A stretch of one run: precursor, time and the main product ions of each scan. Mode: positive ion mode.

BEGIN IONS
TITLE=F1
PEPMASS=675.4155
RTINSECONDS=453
339.1792 20
340.1765 4
411.2024 3
481.2366 6
499.2523 100
500.2553 23
501.2539 5
515.3408 4
675.4101 37
END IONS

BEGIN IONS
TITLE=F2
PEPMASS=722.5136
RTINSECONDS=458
141.0655 17
187.1352 15
232.0649 17
247.2077 23
271.1170 17
445.2846 24
472.2345 12
472.7313 22
483.2478 12
502.2339 13
719.3976 15
719.4957 19
720.3828 12
722.5043 100
END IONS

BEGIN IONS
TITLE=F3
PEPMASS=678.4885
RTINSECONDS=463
97.0109 13
169.1179 13
177.1095 16
240.0978 13
241.0881 13
247.2020 23
291.2302 13
402.1555 18
438.2579 14
445.7505 15
501.2337 24
512.7133 14
661.4487 39
678.4799 100
END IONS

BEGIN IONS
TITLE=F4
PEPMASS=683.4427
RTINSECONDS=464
148.0759 2
187.0125 2
199.1326 2
216.1594 2
240.1070 2
391.1234 2
443.2196 2
444.2402 2
473.7347 3
501.7550 3
575.5285 2
680.4687 2
681.4713 2
683.4329 100
END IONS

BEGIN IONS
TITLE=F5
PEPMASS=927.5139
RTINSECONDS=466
446.2439 37
447.2458 8
448.2419 11
449.2436 8
504.2490 100
505.2545 26
506.2473 36
507.2507 9
END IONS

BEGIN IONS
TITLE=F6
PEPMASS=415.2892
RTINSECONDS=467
147.0839 58
159.0084 51
159.1173 49
166.0950 66
175.1028 50
188.0900 52
191.0207 53
261.1852 73
271.1544 87
293.0610 55
319.0890 65
319.2254 74
361.2915 57
397.2839 100
END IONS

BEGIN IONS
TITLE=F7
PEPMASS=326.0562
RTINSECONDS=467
183.1056 6
214.0424 99
215.0486 100
216.0419 40
217.0457 32
250.0184 65
251.0213 6
252.0137 32
253.0147 13
254.0173 14
278.0150 35
280.0120 29
281.0097 10
324.0562 12
END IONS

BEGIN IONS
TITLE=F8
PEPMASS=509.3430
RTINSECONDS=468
243.1218 3
422.2229 3
506.2470 100
506.3088 3
507.2492 60
507.3293 96
509.3359 11
END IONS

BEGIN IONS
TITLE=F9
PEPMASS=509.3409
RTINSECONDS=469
155.0663 3
506.2480 82
507.2508 44
507.3306 100
509.3350 6
END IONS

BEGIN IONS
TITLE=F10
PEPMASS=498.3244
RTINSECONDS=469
131.0491 29
166.0414 10
166.0879 12
184.0529 15
202.0628 13
224.1983 14
408.2262 11
450.2400 100
451.2416 15
452.2433 18
482.2672 43
484.2646 11
485.3506 18
498.3218 18
END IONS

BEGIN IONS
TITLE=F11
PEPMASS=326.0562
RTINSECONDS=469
214.0421 100
215.0502 69
216.0391 26
217.0459 33
218.0473 9
250.0182 43
251.0171 7
252.0188 30
278.0115 24
279.0147 13
280.0112 18
282.0043 8
324.0552 18
326.0554 11
END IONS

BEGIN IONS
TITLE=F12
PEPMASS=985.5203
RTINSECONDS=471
504.2508 100
505.2533 24
506.2483 28
507.2488 6
END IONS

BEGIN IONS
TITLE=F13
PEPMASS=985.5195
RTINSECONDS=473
501.2400 3
504.2515 100
505.2526 37
506.2480 47
507.2500 10
END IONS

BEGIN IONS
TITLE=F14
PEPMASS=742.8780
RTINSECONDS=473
261.1112 6
270.1143 8
456.2104 8
460.1909 17
462.1877 7
471.2258 8
471.7367 6
501.2407 100
501.7405 56
502.2411 80
502.7407 54
503.2383 22
503.7392 18
504.2380 6
END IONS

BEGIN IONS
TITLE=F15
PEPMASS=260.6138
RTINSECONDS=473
98.9745 66
131.0482 100
136.0462 40
159.1200 40
182.0281 33
184.0558 34
205.0190 35
215.0845 56
225.0957 36
232.9943 34
240.1398 55
241.1077 88
246.1079 36
254.1042 66
END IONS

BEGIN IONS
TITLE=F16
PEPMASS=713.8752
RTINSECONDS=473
392.2126 13
427.2183 12
427.7133 18
472.2392 64
472.7415 45
473.2371 68
473.7342 36
474.2384 35
474.7365 21
501.2401 100
501.7430 60
502.2385 93
502.7413 44
503.2413 29
END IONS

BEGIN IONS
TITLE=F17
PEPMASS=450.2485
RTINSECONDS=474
130.0637 10
131.0492 33
149.0605 7
166.0416 14
167.0261 10
168.0385 9
184.0536 13
185.0361 8
226.0631 8
390.2207 13
408.2297 17
409.2318 7
447.2443 36
448.2406 100
END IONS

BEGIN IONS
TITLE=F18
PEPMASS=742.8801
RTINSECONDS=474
261.1140 6
270.1190 12
455.2128 5
456.2167 5
460.1926 12
462.1936 4
471.2316 6
501.2401 100
501.7416 49
502.2399 75
502.7401 34
503.2382 18
503.7404 6
504.7365 5
END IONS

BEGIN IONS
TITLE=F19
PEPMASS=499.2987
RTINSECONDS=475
131.0494 46
148.0756 13
166.0416 17
167.0250 20
168.0369 12
184.0519 18
202.0621 17
408.2318 12
450.2428 100
451.2436 33
452.2375 36
482.2655 44
483.2688 17
484.2636 21
END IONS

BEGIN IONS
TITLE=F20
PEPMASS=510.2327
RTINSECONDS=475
119.0896 3
131.0506 5
243.1230 3
275.1999 3
381.1960 3
446.2318 3
447.2263 5
448.2299 5
450.2391 6
506.2418 12
507.2494 100
507.3285 81
508.2520 43
508.3327 52
END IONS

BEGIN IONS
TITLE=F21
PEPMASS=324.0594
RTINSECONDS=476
214.0423 100
215.0488 85
216.0412 17
217.0486 16
218.0499 4
221.1515 4
250.0197 57
251.0198 8
252.0154 33
253.0194 5
278.0143 47
279.0179 4
280.0105 16
281.0114 3
END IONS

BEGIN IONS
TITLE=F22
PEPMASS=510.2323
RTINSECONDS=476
189.1310 4
265.0415 4
265.1893 5
275.2014 9
342.1499 4
373.1341 8
424.2805 6
447.2287 9
450.2322 5
506.2429 7
507.2497 96
507.3284 100
508.2515 54
508.3329 66
END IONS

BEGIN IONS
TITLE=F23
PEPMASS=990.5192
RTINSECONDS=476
504.2499 100
505.2530 56
506.2477 94
507.2497 27
508.2546 4
END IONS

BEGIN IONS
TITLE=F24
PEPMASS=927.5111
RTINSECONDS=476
446.2431 29
447.2476 8
448.2401 8
504.2490 100
505.2516 34
506.2473 30
507.2457 11
END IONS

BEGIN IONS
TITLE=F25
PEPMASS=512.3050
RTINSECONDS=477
133.1025 46
147.1201 26
171.1173 26
173.1357 35
175.0704 28
223.1687 34
239.1761 33
275.1986 100
293.2120 61
373.1389 39
375.1375 30
437.0568 36
454.2796 27
509.3395 37
END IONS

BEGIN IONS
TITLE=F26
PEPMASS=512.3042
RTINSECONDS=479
147.1145 6
149.0978 6
159.1101 6
275.2021 31
290.2116 5
293.2140 11
307.0686 6
355.1254 12
373.1364 6
424.2759 5
454.2935 6
509.3380 6
510.2782 14
512.2986 100
END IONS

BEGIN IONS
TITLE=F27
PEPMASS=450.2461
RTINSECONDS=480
114.0949 29
135.1141 17
153.0195 24
167.1605 28
203.1449 24
301.0459 26
341.1757 23
344.6581 26
367.2246 21
389.1943 25
408.2245 19
447.2496 32
448.2437 100
448.4879 25
END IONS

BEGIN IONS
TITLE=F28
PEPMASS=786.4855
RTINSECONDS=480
184.0704 7
323.7586 5
339.1897 5
387.2014 3
411.2101 4
497.1451 4
597.3199 5
784.3348 4
784.3996 3
786.4758 100
END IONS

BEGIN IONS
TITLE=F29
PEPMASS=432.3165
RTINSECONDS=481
131.0856 29
147.0823 15
159.0798 82
176.1051 35
177.0919 46
194.1170 15
236.2015 24
382.2727 28
383.2732 17
400.2854 100
401.2885 30
402.2913 12
429.3191 23
430.3213 12
END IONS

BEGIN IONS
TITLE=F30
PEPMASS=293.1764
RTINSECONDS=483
107.0822 30
151.1100 24
181.0488 100
196.0977 43
215.1456 37
291.1468 25
291.1966 47
END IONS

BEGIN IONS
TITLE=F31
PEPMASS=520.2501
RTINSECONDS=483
164.0722 8
209.1007 6
258.1082 8
275.1985 7
302.1939 6
432.2422 7
433.2343 7
434.2363 6
459.3130 6
473.2915 6
502.1801 6
517.3668 19
518.3679 11
520.2432 100
END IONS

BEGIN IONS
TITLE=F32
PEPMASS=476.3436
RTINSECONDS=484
105.0709 10
121.0647 6
133.1025 25
146.0744 10
149.0975 17
161.0962 100
162.1007 18
178.1245 8
236.2010 16
384.2887 15
385.2932 7
444.3124 31
473.3426 11
476.3366 27
END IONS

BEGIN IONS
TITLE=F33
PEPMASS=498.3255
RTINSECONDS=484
131.0493 35
167.0266 26
182.0363 41
183.0221 44
226.0647 34
438.2939 81
439.3020 25
450.2427 50
451.2555 25
466.2334 100
467.2371 53
468.2311 37
482.2666 48
484.2651 34
END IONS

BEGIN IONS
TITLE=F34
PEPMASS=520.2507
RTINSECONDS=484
148.0444 27
149.0941 27
181.0368 26
203.0996 26
264.1313 26
285.2291 26
381.1890 29
432.2239 29
443.2738 28
515.2696 27
517.3727 100
518.2617 33
518.3259 29
518.3674 65
END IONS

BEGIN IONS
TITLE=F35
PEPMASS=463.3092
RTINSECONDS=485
134.0748 5
179.1073 6
201.0443 5
304.1508 5
337.1608 7
364.2383 4
408.7243 4
412.2929 4
415.1918 5
460.2652 9
463.3039 100
END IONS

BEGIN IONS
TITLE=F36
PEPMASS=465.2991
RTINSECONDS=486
108.0465 6
121.1080 6
127.0403 6
152.1181 5
159.1192 7
169.0941 5
337.1636 13
364.2484 7
381.2880 8
462.2391 14
463.2469 10
463.3049 100
463.3881 9
465.2954 85
END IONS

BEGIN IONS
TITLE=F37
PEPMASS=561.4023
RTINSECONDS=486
269.1358 6
286.1425 11
293.1733 5
348.2766 14
502.2613 7
503.3973 6
504.2386 4
541.4007 4
543.3890 9
559.3959 4
561.3978 100
END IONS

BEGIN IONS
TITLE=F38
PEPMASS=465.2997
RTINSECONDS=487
131.0748 5
139.0385 4
157.1025 4
197.0680 5
261.1785 6
342.1883 5
351.1902 4
363.2443 4
377.1956 5
436.2661 6
462.2360 7
463.2412 8
463.3000 55
465.2932 100
END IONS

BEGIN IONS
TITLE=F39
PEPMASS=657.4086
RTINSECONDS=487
151.1100 31
180.1125 26
261.1872 52
365.2111 65
377.2478 58
421.2355 71
451.2838 100
452.2859 30
469.2946 35
509.3269 40
510.3317 32
525.3155 30
583.3578 85
584.3622 30
END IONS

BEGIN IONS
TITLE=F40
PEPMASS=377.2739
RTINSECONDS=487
129.0715 19
145.1001 18
147.1152 23
149.0952 16
157.1045 18
183.1164 26
185.1339 17
187.1474 27
243.2083 16
267.2095 33
285.2211 67
286.2245 16
375.2499 65
377.2684 100
END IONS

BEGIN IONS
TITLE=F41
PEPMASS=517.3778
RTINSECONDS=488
117.0731 6
147.0827 6
161.0980 6
257.1636 8
268.1475 8
269.1319 7
353.1567 5
355.1260 5
415.2206 5
416.2382 5
455.2921 5
514.3040 20
515.3120 7
517.3706 100
END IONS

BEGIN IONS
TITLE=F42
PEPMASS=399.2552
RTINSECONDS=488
107.0830 7
115.0548 7
119.0845 8
121.0656 7
131.0818 6
135.0804 7
141.0768 9
159.1146 7
173.1358 10
175.1459 7
187.1440 8
303.2278 9
321.2417 11
399.2509 100
END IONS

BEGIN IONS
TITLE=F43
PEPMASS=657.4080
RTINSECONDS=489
180.1181 22
261.1817 22
339.2294 22
377.2417 41
421.2360 18
451.2830 40
452.2843 16
491.3117 35
492.3250 17
509.3319 45
510.3333 21
583.3613 36
654.4249 28
657.4013 100
END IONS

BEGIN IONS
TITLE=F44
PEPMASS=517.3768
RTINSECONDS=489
139.1159 7
143.9638 6
200.1426 8
227.1440 5
301.2036 6
312.7001 6
321.0423 5
366.7208 7
454.2905 7
454.3268 6
499.3661 7
514.3123 8
515.3090 16
517.3691 100
END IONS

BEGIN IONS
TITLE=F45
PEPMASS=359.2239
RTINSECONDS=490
95.0832 5
108.0902 3
145.0182 4
145.0964 3
159.1131 3
209.1295 3
211.1357 3
223.0611 4
230.1064 3
250.0978 4
258.1471 3
338.1831 4
341.3590 4
359.2206 100
END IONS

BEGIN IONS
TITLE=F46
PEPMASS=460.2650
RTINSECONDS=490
149.0964 47
162.0744 100
174.0930 37
179.1098 48
184.1432 47
190.1280 44
215.1283 47
225.9908 50
279.1320 47
281.8767 51
315.1777 57
341.1752 61
359.2230 53
457.3056 41
END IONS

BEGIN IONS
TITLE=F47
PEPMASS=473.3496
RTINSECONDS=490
109.1053 5
167.0910 5
181.0822 6
187.1130 5
279.1161 4
313.2599 5
329.2081 6
352.2177 5
421.3020 5
455.3242 4
471.2649 7
473.3433 100
END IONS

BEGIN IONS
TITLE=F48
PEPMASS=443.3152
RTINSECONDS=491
102.0551 24
162.0758 100
163.0834 8
184.0748 10
185.0515 8
201.1570 9
203.0868 8
254.2520 8
282.2448 25
408.2419 18
409.2494 11
410.2227 7
441.2751 14
441.3207 8
END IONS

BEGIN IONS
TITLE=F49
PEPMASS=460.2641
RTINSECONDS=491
162.0738 59
203.0908 41
236.1752 37
279.0985 47
315.1814 51
316.1809 39
344.2479 39
359.2154 100
377.1879 39
383.9463 41
386.2489 40
395.2159 44
457.2224 39
458.2430 63
END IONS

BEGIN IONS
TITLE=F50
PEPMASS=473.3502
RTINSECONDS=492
133.0936 5
155.1054 6
161.0989 5
227.1430 6
285.2387 6
293.1826 5
444.3117 9
455.3370 4
456.3261 5
470.2896 7
471.2756 12
471.3334 5
473.3432 100
END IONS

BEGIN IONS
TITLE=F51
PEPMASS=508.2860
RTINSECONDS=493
131.0510 7
133.1016 6
147.0800 7
149.0914 6
156.0984 6
169.0969 5
177.0916 6
260.2016 7
424.2812 17
430.2910 6
449.2617 5
470.2819 5
506.2465 22
508.2791 100
END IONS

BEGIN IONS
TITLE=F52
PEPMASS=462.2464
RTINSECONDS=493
102.0500 23
117.0683 18
162.0767 50
173.0792 18
174.9976 23
267.8447 23
278.0132 24
291.2692 24
360.2205 15
383.1965 28
425.2896 27
460.2058 18
460.2624 100
END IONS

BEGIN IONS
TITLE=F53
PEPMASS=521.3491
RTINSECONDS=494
146.1267 8
184.0879 11
185.1273 10
244.1668 9
258.1146 9
390.7451 8
413.2545 7
436.2941 10
504.3214 8
518.2642 16
519.2438 6
519.2777 10
519.3286 44
521.3417 100
END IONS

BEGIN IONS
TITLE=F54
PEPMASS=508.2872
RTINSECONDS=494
148.0782 5
174.0887 5
258.1088 6
276.1265 4
291.1914 4
351.1140 4
389.2413 4
414.2397 5
424.2795 11
430.2887 7
452.2786 9
505.2531 5
506.2476 10
508.2810 100
END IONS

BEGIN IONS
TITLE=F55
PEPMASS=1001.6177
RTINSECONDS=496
512.2986 100
513.3008 29
514.3058 11
515.3115 3
END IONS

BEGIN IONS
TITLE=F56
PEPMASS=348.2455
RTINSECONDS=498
113.9845 37
130.0660 39
131.0053 63
135.1199 35
147.0780 33
169.0893 36
230.1415 57
285.2794 34
311.1910 43
311.2533 42
312.1887 33
329.2672 100
346.2400 61
346.2793 33
END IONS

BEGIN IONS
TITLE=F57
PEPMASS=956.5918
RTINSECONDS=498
119.0896 4
131.0818 4
241.0323 4
445.2213 4
465.2889 13
466.2910 8
511.3507 5
512.2986 83
513.2993 24
514.3068 7
514.3985 6
518.2662 5
519.3274 7
956.5801 100
END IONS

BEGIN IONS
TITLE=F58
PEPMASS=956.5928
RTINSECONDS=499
245.1627 3
329.1415 3
346.1478 3
392.1151 4
465.2929 22
466.2958 5
498.4440 3
510.3405 3
512.2970 46
513.2992 18
514.2979 5
518.2615 7
519.3289 5
956.5823 100
END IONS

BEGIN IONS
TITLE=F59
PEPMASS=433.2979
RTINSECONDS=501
157.0710 39
201.1630 38
293.1349 66
321.2501 32
362.2028 72
371.2411 38
371.7126 38
390.2021 100
391.2049 46
392.2454 46
395.3207 34
397.3361 36
430.2637 39
431.2515 55
END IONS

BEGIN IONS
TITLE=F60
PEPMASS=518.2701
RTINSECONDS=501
121.0643 15
224.2038 24
230.1117 17
333.7255 18
339.1628 15
362.2491 18
381.1861 15
421.2285 14
435.2350 13
458.3667 14
500.3697 13
503.3049 19
515.3325 22
518.2656 100
END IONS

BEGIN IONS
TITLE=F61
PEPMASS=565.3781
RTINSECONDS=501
159.1165 9
241.1407 10
243.1306 9
244.1954 10
272.1623 9
318.7402 9
333.1917 9
367.1752 9
383.7408 10
398.9620 9
426.3248 10
563.3085 9
563.4196 11
565.3701 100
END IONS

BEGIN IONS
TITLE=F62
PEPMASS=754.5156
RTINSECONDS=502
184.0741 10
207.1416 8
211.1509 7
223.1331 9
263.2371 8
276.1600 8
355.2185 8
361.2014 9
378.2480 8
425.2163 16
428.7593 8
505.3427 11
537.2873 8
754.5085 100
END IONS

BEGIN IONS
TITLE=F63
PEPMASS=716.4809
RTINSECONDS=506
155.0906 30
288.1924 38
308.1848 100
311.1945 28
359.2168 38
361.2244 39
376.2452 37
425.2119 35
431.2761 41
432.2812 35
512.3663 35
614.4060 35
699.4733 28
713.3919 30
END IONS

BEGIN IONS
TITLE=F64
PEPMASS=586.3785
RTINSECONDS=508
135.1200 55
224.2022 77
288.1938 63
289.1980 47
292.2325 62
293.2289 72
348.2144 98
466.3280 48
524.2571 100
525.2586 52
526.3492 51
583.3157 60
584.2681 64
584.4271 50
END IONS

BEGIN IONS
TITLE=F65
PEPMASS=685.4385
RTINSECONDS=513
180.1150 14
261.1868 15
267.1577 18
366.2166 12
377.2478 17
378.2610 8
421.2402 15
422.2452 13
451.2839 37
452.2906 13
509.3259 21
572.3917 8
611.3937 14
685.4324 100
END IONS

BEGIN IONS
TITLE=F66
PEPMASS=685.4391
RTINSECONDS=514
180.1137 21
238.1557 27
261.1854 23
267.1618 28
339.2317 17
365.2116 39
377.2472 20
421.2389 38
451.2839 65
452.2884 27
491.3159 27
509.3275 36
611.3956 25
685.4341 100
END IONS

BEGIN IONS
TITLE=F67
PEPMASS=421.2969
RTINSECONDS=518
129.0181 93
139.1137 67
149.0237 73
173.1346 68
188.1509 63
215.1749 100
216.0992 63
250.1505 66
309.2110 68
329.1701 69
343.2245 87
351.1719 63
364.1701 63
365.1960 64
END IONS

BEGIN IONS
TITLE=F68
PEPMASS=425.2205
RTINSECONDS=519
119.0840 3
147.0418 2
199.0190 2
209.1382 2
221.1586 2
247.0876 2
281.0793 2
281.1283 3
365.1942 4
366.1924 3
391.2962 2
422.2891 2
423.3050 3
425.2146 100
END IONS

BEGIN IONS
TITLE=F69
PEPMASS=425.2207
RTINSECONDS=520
117.0688 1
137.1408 1
145.1006 2
281.1370 3
282.1457 2
343.2232 4
344.2285 2
365.1926 10
366.1307 1
369.1520 2
387.2580 1
422.2728 2
423.3228 1
425.2144 100
END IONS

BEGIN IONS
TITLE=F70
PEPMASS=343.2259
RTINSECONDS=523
151.1109 39
179.1098 33
180.1151 51
181.1185 33
191.1078 77
205.1198 46
209.1173 36
220.1432 41
226.1434 80
233.1539 63
261.1839 39
263.1633 51
314.1960 100
314.7009 43
END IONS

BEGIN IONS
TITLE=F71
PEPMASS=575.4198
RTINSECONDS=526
175.0767 8
284.2425 8
285.2139 11
300.1682 9
440.3551 5
573.3561 14
575.4141 100
END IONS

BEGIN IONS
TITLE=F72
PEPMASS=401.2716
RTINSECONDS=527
109.1000 9
135.1431 8
155.0888 9
177.1139 8
211.1461 7
234.0895 10
299.2007 8
305.2428 7
319.2190 12
320.2185 10
321.2376 12
338.1905 8
399.3065 100
401.2677 77
END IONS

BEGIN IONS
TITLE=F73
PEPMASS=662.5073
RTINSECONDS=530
109.1005 38
127.1143 14
155.1068 16
156.1091 13
165.1250 18
343.2245 15
464.3290 20
472.3775 18
560.4302 42
561.4365 20
626.4775 78
627.4808 17
644.4874 100
645.4905 44
END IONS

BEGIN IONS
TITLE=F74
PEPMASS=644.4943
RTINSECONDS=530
109.1014 85
110.1045 16
137.0937 31
155.1064 25
157.1002 20
372.3235 21
390.3361 24
456.3829 15
474.3952 24
544.4418 44
610.4910 23
611.4850 19
628.4929 100
629.4904 40
END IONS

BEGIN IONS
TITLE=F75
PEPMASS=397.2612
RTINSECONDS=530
117.0668 5
119.0825 5
245.2295 4
249.1865 5
269.2235 5
300.1661 6
317.2261 4
319.2251 12
321.2531 5
324.1522 6
332.2116 5
379.2950 5
395.2759 4
397.2562 100
END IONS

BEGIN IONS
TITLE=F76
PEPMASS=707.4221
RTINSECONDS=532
238.1596 4
261.1828 4
267.1617 6
365.2114 5
377.2511 4
421.2484 4
451.2825 8
527.3296 4
531.3084 13
532.3101 4
633.3738 18
634.3783 10
635.3745 5
707.4142 100
END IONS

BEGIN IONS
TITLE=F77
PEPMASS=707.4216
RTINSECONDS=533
180.1185 6
238.1582 7
388.2496 15
421.2315 16
443.2393 7
451.2796 7
531.3104 15
532.3120 8
633.3784 40
633.4391 9
634.3797 8
704.4858 7
705.4510 9
707.4133 100
END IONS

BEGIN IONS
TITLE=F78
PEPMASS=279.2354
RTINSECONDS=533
95.0847 16
107.0886 10
109.1021 14
123.1144 11
137.1314 10
147.1120 8
150.0941 25
151.1099 15
151.1460 11
205.1607 12
209.1541 9
243.2195 16
261.2208 15
279.2317 100
END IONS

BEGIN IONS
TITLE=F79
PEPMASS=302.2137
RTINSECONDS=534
117.0723 12
133.1045 7
134.1052 9
145.0980 7
157.0984 7
161.1360 7
163.1525 7
181.1203 6
205.1296 7
215.1461 8
229.1593 8
243.2144 8
250.1629 7
302.2111 100
END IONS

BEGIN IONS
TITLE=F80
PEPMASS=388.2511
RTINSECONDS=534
121.1005 6
148.1117 5
149.0229 16
149.0986 5
151.0993 3
166.1215 5
175.0140 11
194.1183 7
195.1217 5
276.1211 5
314.1232 3
341.1842 5
386.3630 4
388.2455 100
END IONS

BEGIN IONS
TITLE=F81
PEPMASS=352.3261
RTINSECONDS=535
110.1013 9
131.0833 10
134.1070 9
135.1189 16
142.1591 51
163.1505 11
175.1479 16
210.1849 43
212.2006 12
226.1817 11
263.2382 11
335.2944 100
336.2982 26
337.2838 10
END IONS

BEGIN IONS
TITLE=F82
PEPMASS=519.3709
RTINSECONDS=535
157.0946 6
191.1033 9
223.1284 8
237.1448 54
335.1865 6
350.0988 5
387.2876 5
399.2452 5
401.2680 5
429.3003 5
455.7403 7
516.3606 7
517.3645 5
519.3638 100
END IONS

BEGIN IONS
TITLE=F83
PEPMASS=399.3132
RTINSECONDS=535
99.0845 6
107.0873 6
129.0700 7
239.1772 6
286.2040 6
304.7025 6
317.1812 5
341.1743 10
351.7389 6
357.7283 7
379.2913 7
381.2567 6
397.3218 8
399.3078 100
END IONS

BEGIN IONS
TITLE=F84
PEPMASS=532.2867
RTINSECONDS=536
135.1153 6
137.0999 9
191.1389 6
224.2001 12
255.1903 6
281.2213 5
292.2311 19
293.2312 7
343.2275 5
374.2315 8
472.3821 12
474.2657 6
495.5971 6
532.2790 100
END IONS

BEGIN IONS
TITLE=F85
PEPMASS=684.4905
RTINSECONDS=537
318.2014 1
570.3757 10
571.3790 4
572.3902 6
573.3911 2
582.4149 1
583.4156 1
584.4260 1
628.4171 3
629.4216 1
630.4313 2
631.4420 1
668.4862 1
684.4819 100
END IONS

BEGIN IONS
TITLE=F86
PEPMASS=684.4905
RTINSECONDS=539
318.2029 1
570.3749 12
571.3809 3
572.3916 8
573.3950 3
582.4114 1
584.4247 1
585.4245 1
628.4182 4
629.4203 2
630.4319 3
631.4295 1
668.4932 1
684.4806 100
END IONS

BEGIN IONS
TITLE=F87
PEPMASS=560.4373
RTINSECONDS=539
98.0617 22
109.0993 14
139.1108 24
156.1366 30
266.2103 100
267.2156 19
279.2357 16
311.2380 45
466.3689 70
467.3704 13
484.3769 100
485.3806 38
502.3872 55
503.3949 27
END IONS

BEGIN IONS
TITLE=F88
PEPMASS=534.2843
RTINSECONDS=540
137.0986 7
163.0486 9
167.0600 7
292.2241 19
293.2306 9
299.2439 8
351.7383 8
360.2297 7
470.7162 9
472.3745 28
473.3817 15
518.3309 8
532.2772 100
534.2774 43
END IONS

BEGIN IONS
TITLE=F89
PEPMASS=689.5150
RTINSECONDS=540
572.3916 13
573.3923 8
630.4326 3
685.4812 4
686.4957 100
687.4991 69
END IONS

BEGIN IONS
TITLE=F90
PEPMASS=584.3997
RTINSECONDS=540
211.1896 10
259.1718 11
288.1925 79
289.1941 36
291.2112 10
316.1855 100
317.1926 13
348.2141 72
349.2164 15
376.2116 10
377.2129 13
524.3731 26
525.3696 15
582.3877 9
END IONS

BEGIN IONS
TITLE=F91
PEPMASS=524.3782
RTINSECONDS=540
95.0869 8
109.0989 11
247.1277 8
260.1924 8
283.2735 8
288.1928 100
289.1935 35
303.0757 8
316.1871 29
317.1912 17
350.3517 10
386.2212 8
443.2420 6
521.3716 9
END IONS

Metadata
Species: Cyanobacteria
Mass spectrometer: maXis
Study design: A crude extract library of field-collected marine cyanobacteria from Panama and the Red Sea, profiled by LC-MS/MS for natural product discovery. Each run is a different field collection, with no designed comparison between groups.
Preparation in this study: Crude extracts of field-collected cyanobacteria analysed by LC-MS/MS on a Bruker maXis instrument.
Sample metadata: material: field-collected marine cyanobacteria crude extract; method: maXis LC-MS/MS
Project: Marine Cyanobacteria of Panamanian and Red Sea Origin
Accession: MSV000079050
